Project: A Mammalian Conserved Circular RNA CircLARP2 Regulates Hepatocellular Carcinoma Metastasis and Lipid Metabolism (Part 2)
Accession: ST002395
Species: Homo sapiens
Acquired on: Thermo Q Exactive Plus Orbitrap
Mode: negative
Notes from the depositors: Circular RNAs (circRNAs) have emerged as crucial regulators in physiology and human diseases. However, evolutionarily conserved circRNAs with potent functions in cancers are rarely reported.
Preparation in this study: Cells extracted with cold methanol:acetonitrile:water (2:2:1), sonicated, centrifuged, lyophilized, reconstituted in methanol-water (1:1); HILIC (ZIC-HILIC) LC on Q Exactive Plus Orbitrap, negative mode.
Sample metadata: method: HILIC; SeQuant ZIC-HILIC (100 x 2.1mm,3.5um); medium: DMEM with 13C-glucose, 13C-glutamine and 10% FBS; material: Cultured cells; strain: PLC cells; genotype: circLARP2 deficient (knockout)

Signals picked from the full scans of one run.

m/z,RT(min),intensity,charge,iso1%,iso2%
158.978,0.55,1.4e6,1,3,19
170.833,0.55,1.2e6,1,6,52
132.868,0.55,3.1e6,-,-,-
134.865,0.55,2.8e6,-,-,-
394.890,0.56,5.7e6,1,8,7
326.903,0.56,2.9e6,1,8,6
258.915,0.56,1.9e6,-,-,-
374.906,0.56,1.7e6,-,-,-
462.878,0.56,1.5e6,1,10,-
598.853,0.56,1.2e6,-,-,-
530.865,0.56,1.2e6,1,9,-
666.840,0.56,9.7e5,1,13,-
442.894,0.57,1.7e6,-,-,-
510.881,0.57,1.6e6,-,-,-
578.869,0.57,1.5e6,1,10,35
646.856,0.57,1.2e6,-,-,-
656.885,0.58,3.4e7,1,11,4
792.860,0.58,1.9e7,1,15,5
860.848,0.58,1.3e7,1,17,4
928.835,0.58,9.4e6,1,19,6
826.854,0.58,5.7e6,1,16,-
996.822,0.58,5.6e6,1,14,-
868.834,0.58,5.1e6,1,24,-
902.828,0.58,5.0e6,1,21,-
758.866,0.58,4.8e6,1,14,-
894.841,0.58,4.7e6,1,15,-
970.816,0.58,3.8e6,1,22,-
962.829,0.58,3.1e6,1,14,-
827.356,0.58,1.8e6,2,50,-
903.330,0.58,1.6e6,2,66,-
895.342,0.58,1.5e6,-,-,-
937.324,0.58,1.5e6,2,69,-
801.349,0.58,1.4e6,2,84,-
861.349,0.58,1.3e6,2,167,-
698.866,0.58,1.3e6,-,-,-
963.330,0.58,1.2e6,-,-,-
929.337,0.58,1.2e6,2,148,-
759.368,0.58,1.1e6,2,61,-
725.375,0.58,1.0e6,-,-,-
767.355,0.58,9.6e5,2,86,-
248.960,0.58,1.0e8,1,5,2
316.947,0.58,9.2e7,1,6,2
112.985,0.58,8.8e7,1,2,1
384.935,0.58,6.3e7,1,7,3
452.923,0.58,6.1e7,1,8,3
520.910,0.58,5.8e7,1,10,4
588.897,0.58,5.6e7,1,10,5
180.973,0.58,3.2e7,1,4,1
724.873,0.58,2.6e7,1,15,5
536.884,0.58,1.5e7,1,10,8
604.871,0.58,1.4e7,1,11,10
468.896,0.58,1.1e7,1,6,7
672.859,0.58,1.1e7,1,13,11
740.847,0.58,1.1e7,1,15,8
808.834,0.58,9.5e6,1,18,10
876.822,0.58,7.0e6,1,17,12
400.909,0.58,6.0e6,1,7,8
834.841,0.58,5.3e6,1,18,-
332.922,0.58,5.1e6,1,6,8
800.847,0.58,4.8e6,1,24,-
944.809,0.58,4.8e6,1,28,10
936.822,0.58,3.9e6,1,27,-
766.853,0.58,3.6e6,1,23,-
756.820,0.58,2.5e6,1,10,10
910.815,0.58,2.4e6,1,32,-
842.828,0.58,2.2e6,1,29,-
688.833,0.58,2.0e6,1,14,9
732.860,0.58,2.0e6,1,17,-
978.802,0.58,2.0e6,1,42,-
620.845,0.58,1.9e6,-,-,-
824.808,0.58,1.8e6,-,-,-
835.343,0.58,1.6e6,2,59,-
869.337,0.58,1.6e6,2,78,-
690.878,0.58,1.5e6,-,-,-
793.362,0.58,1.4e6,-,-,-
774.840,0.58,1.3e6,1,29,-
892.796,0.58,1.3e6,1,32,-
971.317,0.58,1.2e6,2,69,-
918.803,0.58,1.1e6,1,26,-
850.816,0.58,9.8e5,-,-,-
960.782,0.58,9.6e5,-,-,-
264.934,0.58,2.5e6,-,-,-
552.858,0.58,1.3e6,-,-,-
657.971,0.59,2.0e6,1,16,-
558.003,0.59,1.2e6,-,-,-
693.978,0.59,1.1e6,-,-,-
625.990,0.59,1.1e6,-,-,-
793.946,0.59,1.1e6,-,-,-
241.032,0.59,7.8e6,-,-,-
218.066,0.59,7.1e6,-,-,-
309.019,0.59,4.1e6,-,-,-
454.008,0.59,3.7e6,-,-,-
377.007,0.59,3.4e6,-,-,-
386.021,0.59,3.3e6,-,-,-
521.996,0.59,3.3e6,-,-,-
589.983,0.59,2.6e6,-,-,-
422.028,0.59,1.9e6,-,-,-
354.041,0.59,1.8e6,-,-,-
725.958,0.59,1.6e6,-,-,-
239.025,0.59,1.5e6,-,-,-
